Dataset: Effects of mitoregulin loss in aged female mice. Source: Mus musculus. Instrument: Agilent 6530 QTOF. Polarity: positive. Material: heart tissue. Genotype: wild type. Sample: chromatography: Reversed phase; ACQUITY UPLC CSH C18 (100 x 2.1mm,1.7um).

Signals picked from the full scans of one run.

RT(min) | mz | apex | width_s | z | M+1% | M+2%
8.23 | 1425.005 | 7.2e3 | 9 | 1 | 97 | -
8.23 | 607.390 | 1.8e3 | 9 | 1 | 54 | -
8.24 | 1370.956 | 1.2e4 | 9 | 1 | 90 | 49
8.24 | 682.808 | 8.2e3 | 4 | - | - | -
8.24 | 877.679 | 3.3e3 | 9 | - | - | -
8.24 | 1528.109 | 2.6e3 | 7 | 1 | 93 | 66
8.25 | 1398.989 | 1.1e4 | 9 | 1 | 100 | 53
8.25 | 1363.856 | 9.8e3 | 9 | 1 | 94 | 54
8.25 | 1384.968 | 2.3e3 | 9 | 1 | 88 | 61
8.27 | 766.798 | 2.4e4 | 8 | - | - | -
8.27 | 1427.017 | 1.1e4 | 10 | 1 | 83 | -
8.27 | 766.923 | 8.5e3 | 9 | - | - | -
8.27 | 707.494 | 6.4e3 | 12 | - | - | -
8.27 | 1237.816 | 4.5e3 | 8 | 1 | 70 | 30
8.27 | 1469.016 | 4.2e3 | 6 | 1 | 90 | 51
8.27 | 1579.129 | 3.3e3 | 6 | 1 | 73 | -
8.27 | 950.735 | 2.4e3 | 12 | - | - | -
8.27 | 1465.022 | 2.3e3 | 7 | 1 | 87 | 50
8.28 | 1582.126 | 8.2e3 | 6 | 1 | 100 | 56
8.28 | 1460.989 | 5.5e3 | 9 | 1 | 93 | 50
8.28 | 1574.099 | 2.9e3 | 9 | 1 | 97 | -
8.28 | 1600.163 | 2.6e3 | 8 | - | - | -
8.29 | 782.572 | 2.2e4 | 33 | 1 | 41 | -
8.29 | 733.606 | 2.4e3 | 9 | - | - | -
8.31 | 798.548 | 2.5e4 | 12 | 1 | 46 | -
8.31 | 716.514 | 5.1e3 | 6 | 2 | 89 | -
8.31 | 723.525 | 5.0e3 | 11 | - | - | -
8.32 | 708.511 | 2.8e4 | 14 | 1 | 46 | 13
8.32 | 550.629 | 8.5e3 | 7 | 1 | 43 | -
8.32 | 531.902 | 7.6e3 | 13 | 2 | 75 | -
8.32 | 1301.943 | 5.1e3 | 6 | 1 | 93 | 44
8.32 | 698.595 | 2.8e3 | 7 | 1 | 61 | -
8.34 | 762.570 | 2.0e4 | 11 | 1 | 45 | -
8.34 | 1062.793 | 5.7e3 | 15 | 1 | 64 | 27
8.34 | 848.506 | 5.1e3 | 7 | 1 | 60 | -
8.34 | 846.608 | 4.9e3 | 9 | 1 | 54 | -
8.34 | 828.562 | 4.3e3 | 17 | - | - | -
8.34 | 785.577 | 2.8e3 | 6 | - | - | -
8.34 | 694.497 | 2.1e3 | 14 | 1 | 64 | -
8.34 | 805.582 | 1.9e3 | 21 | - | - | -
8.35 | 701.411 | 2.1e4 | 6 | 1 | 48 | 18
8.35 | 698.590 | 3.0e3 | 13 | 1 | 56 | -
8.35 | 390.312 | 2.3e3 | 22 | - | - | -
8.36 | 999.636 | 4.8e3 | 7 | 1 | 68 | 56
8.37 | 829.566 | 2.5e3 | 31 | - | - | -
8.37 | 639.497 | 2.1e3 | 9 | 1 | 48 | -
8.38 | 1325.935 | 4.3e3 | 5 | 1 | 93 | -
8.38 | 676.528 | 3.9e3 | 7 | - | - | -
8.38 | 432.245 | 2.2e3 | 58 | - | - | -
8.38 | 517.889 | 2.1e3 | 18 | 2 | 73 | -
8.38 | 659.979 | 2.0e3 | 21 | - | - | -
8.40 | 856.585 | 8.1e3 | 11 | 1 | 58 | -
8.40 | 1571.127 | 2.0e3 | 7 | 1 | 101 | -
8.41 | 832.587 | 8.3e3 | 16 | - | - | -
8.41 | 803.608 | 4.4e3 | 3 | - | - | -
8.41 | 844.619 | 2.9e3 | 7 | 1 | 55 | -
8.41 | 831.655 | 2.1e3 | 6 | - | - | -
8.42 | 816.555 | 2.3e4 | 6 | 1 | 48 | -
8.42 | 1588.135 | 3.9e3 | 6 | 1 | 93 | 69
8.42 | 119.126 | 3.9e3 | 9 | - | - | -
8.42 | 881.674 | 2.2e3 | 6 | 1 | 60 | -
8.42 | 1610.122 | 2.2e3 | 5 | 1 | 111 | 70
8.43 | 679.470 | 9.2e3 | 5 | - | - | -
8.43 | 1632.167 | 1.8e3 | 5 | - | - | -
8.44 | 804.615 | 6.4e3 | 5 | 1 | 57 | -
8.44 | 876.597 | 2.6e3 | 5 | - | - | -
8.45 | 860.614 | 2.0e4 | 6 | 1 | 53 | -
8.45 | 884.614 | 1.6e4 | 6 | 1 | 56 | 19
8.45 | 724.526 | 3.6e3 | 7 | 1 | 49 | -
8.45 | 756.567 | 2.0e3 | 15 | - | - | -
8.47 | 888.647 | 1.5e4 | 6 | 1 | 57 | 20
8.47 | 1546.127 | 3.3e3 | 5 | 1 | 100 | 79
8.47 | 815.618 | 2.8e3 | 5 | - | - | -
8.47 | 1590.168 | 2.7e3 | 6 | 1 | 98 | 60
8.47 | 900.587 | 2.1e3 | 7 | 1 | 62 | -
8.48 | 774.568 | 1.8e4 | 3 | 1 | 49 | -
8.48 | 689.512 | 4.9e3 | 7 | 1 | 54 | -
8.48 | 1614.173 | 2.3e3 | 5 | 1 | 94 | 94
8.48 | 1575.162 | 1.9e3 | 6 | 1 | 83 | 69
8.49 | 1573.143 | 2.0e3 | 10 | 1 | 90 | -
8.50 | 1007.639 | 5.9e3 | 6 | 1 | 76 | 64
8.50 | 1530.129 | 4.0e3 | 6 | 1 | 88 | -
8.50 | 1504.111 | 3.2e3 | 6 | 1 | 98 | 61
8.50 | 1533.166 | 3.2e3 | 6 | 1 | 110 | 86
8.50 | 1553.173 | 2.8e3 | 5 | 1 | 88 | 74
8.50 | 853.671 | 2.4e3 | 4 | - | - | -
8.51 | 783.591 | 2.1e4 | 8 | - | - | -
8.51 | 865.649 | 1.5e4 | 11 | 1 | 32 | 10
8.51 | 1511.182 | 6.8e3 | 5 | 1 | 93 | 45
8.51 | 1537.187 | 5.9e3 | 6 | 1 | 93 | 50
8.51 | 1448.134 | 2.3e3 | 5 | 1 | 87 | 46
8.53 | 1518.259 | 5.2e3 | 5 | 1 | 92 | -
8.53 | 1514.151 | 4.7e3 | 5 | 1 | 82 | -
8.53 | 569.333 | 4.6e3 | 7 | 1 | 49 | 24
8.53 | 285.171 | 2.0e3 | 7 | - | - | -
8.54 | 1521.229 | 9.6e3 | 5 | 1 | 85 | 45
8.54 | 746.452 | 9.0e3 | 7 | 1 | 68 | -
8.54 | 303.180 | 5.8e3 | 6 | 1 | 26 | -
8.54 | 1540.176 | 5.6e3 | 8 | 1 | 112 | 66
8.54 | 427.252 | 3.8e3 | 8 | 1 | 42 | -
8.54 | 732.581 | 3.2e3 | 5 | - | - | -
8.55 | 751.407 | 1.3e4 | 7 | 1 | 68 | 35
8.55 | 1524.199 | 6.2e3 | 6 | 1 | 81 | 45
8.55 | 767.381 | 4.5e3 | 6 | 1 | 57 | 41
8.55 | 748.473 | 3.6e3 | 3 | - | - | -
8.55 | 783.105 | 2.2e3 | 5 | - | - | -
8.55 | 711.417 | 1.9e3 | 8 | 1 | 68 | -
8.56 | 914.660 | 1.9e3 | 6 | 1 | 56 | -
8.57 | 796.111 | 3.0e3 | 6 | 1 | 50 | -
8.58 | 1547.238 | 9.9e3 | 6 | 1 | 101 | 50
8.58 | 1572.198 | 4.4e3 | 7 | - | - | -
8.58 | 1569.208 | 4.0e3 | 8 | 1 | 98 | -
8.58 | 1566.183 | 3.8e3 | 11 | 1 | 105 | -
8.58 | 798.096 | 2.3e3 | 5 | - | - | -
8.60 | 1550.211 | 1.9e4 | 6 | 1 | 86 | 46
8.60 | 1191.906 | 2.4e3 | 7 | - | - | -
8.60 | 705.570 | 2.1e3 | 5 | - | - | -
8.61 | 1589.201 | 2.5e3 | 6 | 1 | 82 | -
8.63 | 792.607 | 2.4e4 | 6 | - | - | -
8.63 | 1598.207 | 1.3e4 | 7 | 1 | 129 | -
8.63 | 833.647 | 1.2e4 | 14 | - | - | -
8.63 | 371.282 | 1.2e4 | 6 | 2 | 44 | -
8.63 | 372.281 | 4.9e3 | 7 | 2 | 43 | -
8.63 | 745.578 | 3.6e3 | 6 | - | - | -
8.63 | 1568.191 | 3.4e3 | 8 | - | - | -
8.63 | 1193.412 | 3.3e3 | 7 | 2 | 144 | -
8.63 | 1598.715 | 2.2e3 | 7 | 1 | 94 | 59
8.63 | 1202.915 | 1.9e3 | 9 | 2 | 131 | -
8.63 | 1529.163 | 1.9e3 | 6 | 1 | 96 | 83
8.64 | 799.610 | 1.1e4 | 9 | 2 | 91 | -
8.64 | 1573.246 | 1.0e4 | 6 | 1 | 99 | 53
8.64 | 755.578 | 8.9e3 | 7 | 1 | 32 | -
8.64 | 793.583 | 6.7e3 | 11 | - | - | -
8.64 | 1516.165 | 6.6e3 | 6 | 1 | 91 | 49
8.64 | 889.734 | 5.0e3 | 8 | 1 | 51 | 24
8.64 | 372.283 | 4.7e3 | 5 | 2 | 45 | -
8.64 | 1204.408 | 4.4e3 | 8 | 2 | 122 | -
8.64 | 1622.223 | 3.2e3 | 10 | 1 | 94 | 72
8.64 | 801.108 | 3.0e3 | 8 | - | - | -
8.64 | 987.551 | 2.1e3 | 17 | - | - | -
8.64 | 1621.236 | 1.9e3 | 8 | - | - | -
8.64 | 803.119 | 1.9e3 | 9 | - | - | -
8.66 | 811.103 | 8.7e3 | 11 | - | - | -
8.66 | 1013.714 | 3.7e3 | 7 | 1 | 84 | 40
8.66 | 875.719 | 3.7e3 | 11 | - | - | -
8.66 | 858.098 | 3.4e3 | 6 | 2 | 128 | -
8.66 | 1595.216 | 3.2e3 | 9 | 1 | 102 | 87
8.66 | 1538.149 | 2.4e3 | 5 | 1 | 96 | -
8.66 | 684.202 | 2.4e3 | 6 | - | - | -
8.67 | 916.470 | 4.2e3 | 16 | 1 | 73 | 45
8.68 | 826.586 | 1.4e4 | 13 | 1 | 51 | -
8.68 | 1007.606 | 7.9e3 | 6 | 1 | 65 | 53
8.68 | 572.402 | 2.6e3 | 6 | 3 | 97 | -
8.69 | 820.588 | 2.4e4 | 6 | 1 | 50 | -
8.69 | 634.540 | 9.0e3 | 6 | 1 | 42 | 11
8.69 | 798.610 | 6.5e3 | 21 | - | - | -
8.69 | 986.546 | 2.7e3 | 21 | - | - | -
8.69 | 1626.221 | 2.4e3 | 14 | 1 | 79 | 65
8.69 | 1345.965 | 1.9e3 | 9 | 1 | 78 | 38
8.70 | 807.620 | 2.5e4 | 12 | 1 | 55 | 28
8.70 | 878.587 | 6.6e3 | 14 | 1 | 58 | 21
8.70 | 673.491 | 6.0e3 | 16 | 2 | 82 | -
8.70 | 809.118 | 2.9e3 | 11 | 1 | 55 | -
8.70 | 908.578 | 2.2e3 | 13 | 1 | 72 | 39
8.70 | 584.525 | 2.0e3 | 8 | 1 | 43 | -
8.72 | 818.593 | 4.3e3 | 7 | - | - | -
8.72 | 842.580 | 2.4e3 | 9 | 1 | 55 | -
8.72 | 868.564 | 2.4e3 | 14 | 1 | 60 | 63
8.73 | 895.577 | 4.2e3 | 9 | 1 | 55 | -
8.73 | 960.494 | 3.2e3 | 9 | 1 | 47 | -
8.74 | 1453.118 | 2.9e3 | 6 | 1 | 92 | 55
8.74 | 639.496 | 2.6e3 | 7 | 1 | 50 | -
8.74 | 824.108 | 2.4e3 | 9 | 1 | 32 | -
8.75 | 660.557 | 2.1e4 | 6 | 1 | 48 | 12
8.75 | 860.616 | 4.0e3 | 10 | 1 | 65 | -
8.75 | 886.628 | 2.3e3 | 8 | 1 | 63 | -
8.76 | 853.601 | 1.9e3 | 7 | - | - | -
8.77 | 665.510 | 1.4e4 | 8 | 1 | 47 | 13
8.77 | 742.550 | 2.5e3 | 6 | - | - | -
8.77 | 904.603 | 1.9e3 | 8 | 1 | 74 | -
8.79 | 720.556 | 1.2e4 | 7 | 1 | 47 | 16
8.79 | 854.662 | 6.8e3 | 9 | 1 | 63 | -
8.79 | 731.582 | 3.4e3 | 15 | 1 | 29 | -
8.79 | 1231.049 | 2.5e3 | 4 | 1 | 86 | 43
8.79 | 1376.139 | 2.4e3 | 5 | 1 | 104 | 42
8.81 | 566.551 | 2.5e4 | 6 | 1 | 38 | 9
8.81 | 588.533 | 2.4e4 | 6 | 1 | 38 | 8
8.81 | 686.572 | 1.1e4 | 7 | 1 | 50 | 16
8.81 | 653.656 | 7.8e3 | 6 | 1 | 47 | 15
8.81 | 685.437 | 5.3e3 | 23 | 1 | 52 | 22
8.81 | 548.541 | 5.1e3 | 6 | 1 | 47 | 15
8.81 | 667.670 | 4.5e3 | 6 | 1 | 47 | -
8.81 | 707.502 | 4.4e3 | 7 | - | - | -
8.81 | 604.506 | 3.9e3 | 6 | - | - | -
8.81 | 1154.075 | 3.4e3 | 4 | 1 | 90 | 37
8.81 | 800.579 | 2.8e3 | 4 | - | - | -
8.81 | 1257.070 | 2.3e3 | 4 | 1 | 93 | 50
8.82 | 691.530 | 1.2e4 | 7 | 1 | 47 | 13
8.82 | 809.594 | 4.9e3 | 11 | - | - | -
8.82 | 708.509 | 4.3e3 | 9 | 1 | 42 | -
8.82 | 783.600 | 3.1e3 | 6 | - | - | -
8.82 | 705.570 | 2.1e3 | 8 | - | - | -
8.83 | 840.644 | 1.4e4 | 16 | 1 | 50 | 17
8.85 | 1181.039 | 7.5e3 | 5 | 1 | 75 | 34
8.85 | 846.634 | 6.9e3 | 8 | 1 | 57 | -
8.85 | 776.603 | 5.5e3 | 6 | - | - | -
8.86 | 761.643 | 1.2e4 | 6 | - | - | -
8.86 | 856.587 | 5.5e3 | 29 | - | - | -
8.87 | 224.128 | 7.7e3 | 204 | - | - | -
8.87 | 756.626 | 3.6e3 | 6 | 1 | 56 | -
8.88 | 631.470 | 2.0e4 | 6 | 1 | 42 | 19
8.88 | 768.555 | 1.0e4 | 9 | 1 | 49 | 19
8.88 | 1208.010 | 1.0e4 | 3 | 1 | 78 | 35
8.88 | 256.174 | 3.2e3 | 6 | - | - | -
8.89 | 717.563 | 1.2e4 | 6 | 1 | 50 | 14
8.89 | 787.617 | 4.3e3 | 16 | - | - | -
8.89 | 852.635 | 3.3e3 | 6 | - | - | -
8.90 | 1207.057 | 6.7e3 | 4 | - | - | -
8.90 | 876.651 | 4.8e3 | 11 | 1 | 53 | -
8.90 | 712.607 | 3.4e3 | 9 | 1 | 54 | 26
8.90 | 818.613 | 2.7e3 | 20 | - | - | -
8.93 | 614.549 | 2.2e4 | 7 | - | - | -
8.93 | 679.671 | 8.4e3 | 6 | 1 | 54 | 16
8.93 | 630.523 | 3.4e3 | 9 | - | - | -
8.93 | 783.582 | 2.7e3 | 18 | - | - | -
8.94 | 592.567 | 2.9e4 | 6 | 1 | 40 | 10
8.94 | 1233.068 | 1.3e4 | 6 | - | - | -
8.94 | 574.555 | 5.0e3 | 6 | 1 | 49 | -
8.94 | 1206.104 | 2.1e3 | 6 | - | - | -
8.94 | 983.605 | 2.0e3 | 8 | 1 | 65 | 49
8.94 | 823.625 | 1.9e3 | 9 | - | - | -
8.95 | 512.872 | 1.9e4 | 6 | 2 | 70 | -
8.95 | 1024.732 | 1.8e4 | 6 | 1 | 64 | 59
8.95 | 831.693 | 1.4e4 | 7 | 1 | 55 | -
8.95 | 693.684 | 5.2e3 | 6 | 1 | 49 | -
8.95 | 151.096 | 5.0e3 | 200 | - | - | -
8.95 | 853.664 | 3.7e3 | 8 | - | - | -
8.96 | 1260.033 | 1.4e4 | 6 | 1 | 83 | 38
8.96 | 813.675 | 5.6e3 | 7 | - | - | -
8.96 | 1414.156 | 4.2e3 | 6 | 1 | 93 | 53
8.96 | 664.586 | 2.8e3 | 7 | - | - | -
8.96 | 706.637 | 2.6e3 | 6 | 1 | 61 | 22
8.98 | 776.626 | 1.5e4 | 9 | - | - | -
8.98 | 874.668 | 9.4e3 | 7 | 1 | 58 | -
8.98 | 777.620 | 7.2e3 | 9 | - | - | -
8.98 | 805.670 | 6.2e3 | 6 | - | - | -
8.98 | 828.646 | 5.8e3 | 6 | 1 | 64 | -
8.98 | 798.609 | 3.2e3 | 14 | - | - | -
8.98 | 666.795 | 3.0e3 | 6 | 3 | 101 | -
8.98 | 898.716 | 2.0e3 | 6 | - | - | -
8.98 | 240.153 | 2.0e3 | 65 | - | - | -
8.99 | 848.651 | 9.8e3 | 7 | 1 | 60 | 25
8.99 | 833.613 | 6.0e3 | 11 | - | - | -
8.99 | 660.551 | 4.6e3 | 6 | - | - | -
8.99 | 870.634 | 2.5e3 | 9 | 1 | 59 | -
9.00 | 665.510 | 5.8e3 | 7 | - | - | -
9.01 | 815.083 | 3.1e3 | 11 | 1 | 50 | -
9.02 | 864.641 | 3.9e3 | 12 | - | - | -
9.04 | 816.083 | 1.9e3 | 9 | - | - | -
9.05 | 222.112 | 4.0e3 | 124 | - | - | -
9.06 | 824.622 | 9.0e3 | 10 | - | - | -
9.06 | 718.585 | 1.8e3 | 3 | - | - | -
9.07 | 772.616 | 1.3e4 | 8 | - | - | -
9.07 | 825.642 | 4.6e3 | 11 | - | - | -
9.07 | 761.596 | 3.4e3 | 12 | - | - | -
9.08 | 830.604 | 9.4e3 | 7 | - | - | -
9.08 | 852.605 | 2.0e3 | 6 | - | - | -
9.09 | 821.651 | 1.9e4 | 6 | 1 | 61 | 21
9.09 | 807.582 | 1.1e4 | 26 | - | - | -
9.09 | 829.560 | 2.6e3 | 23 | - | - | -
9.09 | 891.689 | 2.3e3 | 7 | 1 | 65 | -
9.09 | 905.708 | 1.9e3 | 7 | - | - | -
9.11 | 610.543 | 2.7e4 | 7 | 1 | 39 | 10
9.11 | 748.621 | 2.6e4 | 8 | 1 | 48 | -
9.11 | 826.575 | 2.0e4 | 6 | 1 | 53 | 28
9.11 | 605.584 | 1.9e4 | 6 | 1 | 40 | 10
9.11 | 780.592 | 1.4e4 | 7 | 1 | 54 | -
9.11 | 1198.089 | 6.2e3 | 6 | 1 | 75 | 33
9.11 | 770.602 | 3.7e3 | 9 | 1 | 49 | -
9.12 | 638.656 | 1.2e4 | 6 | 1 | 46 | 13
9.12 | 591.397 | 7.0e3 | 6 | 1 | 48 | -
9.12 | 664.671 | 4.6e3 | 9 | 1 | 46 | -
9.12 | 1175.096 | 3.3e3 | 6 | 1 | 82 | 37
9.12 | 1130.124 | 3.2e3 | 4 | 1 | 84 | 36
9.12 | 604.545 | 2.2e3 | 5 | - | - | -
9.13 | 626.514 | 1.0e4 | 8 | 1 | 42 | 17
9.13 | 1152.107 | 5.4e3 | 6 | 1 | 83 | 32
9.13 | 611.620 | 4.1e3 | 4 | - | - | -
9.13 | 866.658 | 3.6e3 | 16 | 1 | 66 | -
9.13 | 718.577 | 2.3e3 | 4 | - | - | -
9.13 | 590.551 | 2.2e3 | 7 | 1 | 44 | -
9.14 | 603.522 | 5.9e3 | 6 | - | - | -
9.14 | 662.572 | 4.1e3 | 10 | 1 | 52 | -
9.14 | 624.634 | 2.2e3 | 8 | 1 | 41 | -
9.14 | 680.695 | 1.9e3 | 6 | 1 | 49 | -
9.15 | 679.431 | 1.4e4 | 6 | - | - | -
9.15 | 667.529 | 7.5e3 | 5 | 1 | 51 | -
9.17 | 683.500 | 3.7e3 | 6 | 1 | 62 | -
9.18 | 717.391 | 2.2e3 | 6 | - | - | -
9.20 | 649.520 | 2.0e3 | 6 | - | - | -
9.20 | 100.112 | 2.0e3 | 101 | - | - | -
9.21 | 718.605 | 2.1e3 | 5 | 1 | 52 | -
9.22 | 436.979 | 1.9e3 | 5 | 3 | 85 | -
9.24 | 654.461 | 1.3e4 | 6 | 2 | 74 | -
9.24 | 704.559 | 4.3e3 | 7 | 1 | 50 | -
9.24 | 1307.909 | 3.3e3 | 6 | 1 | 82 | 74
9.24 | 701.412 | 2.0e3 | 12 | 1 | 55 | -
9.25 | 261.131 | 4.9e3 | 12 | - | - | -
9.25 | 225.209 | 4.3e3 | 11 | - | - | -
9.25 | 303.129 | 4.0e3 | 9 | - | - | -
9.25 | 331.160 | 4.0e3 | 10 | 1 | 16 | -
9.26 | 602.549 | 8.9e3 | 6 | 1 | 41 | 12
9.26 | 317.144 | 6.4e3 | 9 | - | - | -
9.26 | 217.104 | 3.7e3 | 35 | - | - | -
9.26 | 239.223 | 3.6e3 | 11 | - | - | -
9.26 | 436.643 | 2.5e3 | 6 | - | - | -
9.26 | 211.193 | 2.2e3 | 11 | - | - | -
9.27 | 580.566 | 5.0e3 | 6 | 1 | 44 | 12
9.27 | 634.574 | 3.1e3 | 6 | 1 | 43 | -
9.30 | 707.501 | 2.1e4 | 4 | 1 | 50 | 22
9.30 | 850.662 | 3.2e3 | 11 | - | - | -
9.30 | 748.616 | 2.4e3 | 10 | - | - | -
9.31 | 686.572 | 2.7e4 | 6 | 1 | 48 | 13
9.31 | 591.396 | 1.1e4 | 6 | 1 | 45 | 12
9.31 | 824.648 | 5.0e3 | 16 | - | - | -
9.31 | 432.251 | 1.9e3 | 14 | - | - | -
9.32 | 916.678 | 4.0e3 | 9 | 1 | 70 | 31
9.32 | 829.616 | 1.8e3 | 13 | - | - | -
9.33 | 730.574 | 8.5e3 | 9 | 1 | 47 | -
9.33 | 828.625 | 3.7e3 | 11 | - | - | -
9.33 | 1504.202 | 3.3e3 | 4 | 1 | 101 | 58
9.33 | 761.591 | 3.2e3 | 23 | - | - | -
9.33 | 920.643 | 1.9e3 | 9 | 1 | 57 | -
9.33 | 985.560 | 1.8e3 | 5 | 1 | 56 | -
9.34 | 890.662 | 8.0e3 | 7 | 1 | 64 | -
9.34 | 903.652 | 4.7e3 | 9 | 1 | 63 | 25
9.34 | 1478.185 | 2.5e3 | 4 | 1 | 86 | 59
9.34 | 759.609 | 2.1e3 | 28 | - | - | -
9.35 | 851.642 | 1.0e4 | 9 | 1 | 57 | 26
9.35 | 827.661 | 3.5e3 | 4 | - | - | -
9.35 | 759.620 | 2.2e3 | 6 | - | - | -
9.37 | 780.593 | 2.5e4 | 7 | 1 | 48 | -
9.37 | 802.621 | 3.5e3 | 4 | - | - | -
9.38 | 822.658 | 7.3e3 | 9 | 2 | 93 | -
9.38 | 1622.321 | 7.1e3 | 6 | 1 | 107 | 57
9.38 | 1626.342 | 4.6e3 | 5 | 1 | 87 | 48
9.38 | 820.690 | 4.5e3 | 9 | - | - | -
9.38 | 1228.993 | 2.7e3 | 6 | 2 | 138 | -
9.38 | 783.586 | 2.6e3 | 12 | - | - | -
9.38 | 830.579 | 2.4e3 | 21 | 1 | 61 | -
9.38 | 1648.332 | 2.3e3 | 6 | 1 | 117 | 70
9.39 | 1600.341 | 1.0e4 | 5 | 1 | 97 | 52
9.39 | 606.583 | 4.7e3 | 7 | 1 | 49 | -
9.40 | 1574.328 | 8.5e3 | 6 | 1 | 96 | 50
9.40 | 801.661 | 5.5e3 | 9 | - | - | -
9.40 | 1625.309 | 2.5e3 | 7 | - | - | -
9.41 | 819.686 | 9.1e3 | 11 | - | - | -
9.41 | 812.631 | 7.9e3 | 11 | - | - | -
9.41 | 1596.306 | 6.1e3 | 6 | 1 | 100 | 63
9.41 | 1215.989 | 3.2e3 | 7 | 2 | 166 | -
9.41 | 1202.981 | 2.3e3 | 6 | 2 | 157 | -
9.43 | 825.627 | 1.3e4 | 9 | 1 | 59 | -
9.43 | 793.671 | 9.5e3 | 8 | 1 | 45 | 16
9.43 | 810.153 | 8.0e3 | 4 | - | - | -
9.43 | 802.165 | 2.6e3 | 8 | - | - | -
9.43 | 824.157 | 2.4e3 | 9 | - | - | -
9.44 | 877.640 | 6.6e3 | 11 | 1 | 59 | 29
9.44 | 907.628 | 3.0e3 | 11 | 1 | 53 | -
9.44 | 759.223 | 2.6e3 | 6 | - | - | -
9.44 | 732.591 | 2.3e3 | 6 | 1 | 43 | -
9.45 | 760.221 | 2.2e3 | 6 | 1 | 46 | 29
9.46 | 838.633 | 1.2e4 | 6 | 1 | 50 | -
9.46 | 758.221 | 3.2e3 | 6 | - | - | -
9.46 | 1378.153 | 2.8e3 | 4 | 1 | 89 | 52
9.46 | 894.631 | 2.7e3 | 13 | 1 | 65 | -
9.46 | 861.660 | 2.1e3 | 11 | 1 | 73 | 38
9.46 | 959.555 | 2.0e3 | 12 | 1 | 55 | -
9.47 | 1076.673 | 3.8e3 | 6 | 1 | 75 | -
9.49 | 842.663 | 7.1e3 | 10 | 1 | 59 | 26
9.49 | 856.587 | 4.1e3 | 6 | 1 | 51 | 29
9.49 | 1147.746 | 1.9e3 | 4 | - | - | -
9.50 | 796.049 | 4.3e3 | 6 | 2 | 124 | -
9.50 | 586.540 | 4.0e3 | 6 | 1 | 45 | -
9.50 | 783.600 | 3.9e3 | 6 | - | - | -
9.50 | 607.469 | 2.9e3 | 5 | 1 | 46 | -
9.50 | 1404.171 | 2.2e3 | 5 | 1 | 94 | 44
9.50 | 1159.999 | 2.0e3 | 4 | 1 | 84 | -
9.50 | 778.580 | 1.9e3 | 24 | - | - | -
9.51 | 591.496 | 8.7e3 | 5 | 1 | 40 | 8
9.51 | 756.589 | 6.3e3 | 7 | 1 | 52 | -
9.52 | 1186.017 | 5.5e3 | 4 | 1 | 82 | 33
9.52 | 1147.621 | 3.7e3 | 6 | - | - | -
9.52 | 1148.608 | 2.5e3 | 6 | 1 | 69 | 33
9.52 | 531.037 | 2.4e3 | 6 | 3 | 101 | -
9.53 | 1226.737 | 2.0e4 | 7 | 1 | 97 | 65
9.53 | 633.486 | 1.0e4 | 7 | - | - | -
9.53 | 415.211 | 5.3e3 | 9 | 1 | 26 | -
9.53 | 508.508 | 2.9e3 | 6 | 1 | 37 | -
9.53 | 892.676 | 2.6e3 | 9 | - | - | -
9.53 | 635.485 | 1.9e3 | 8 | - | - | -
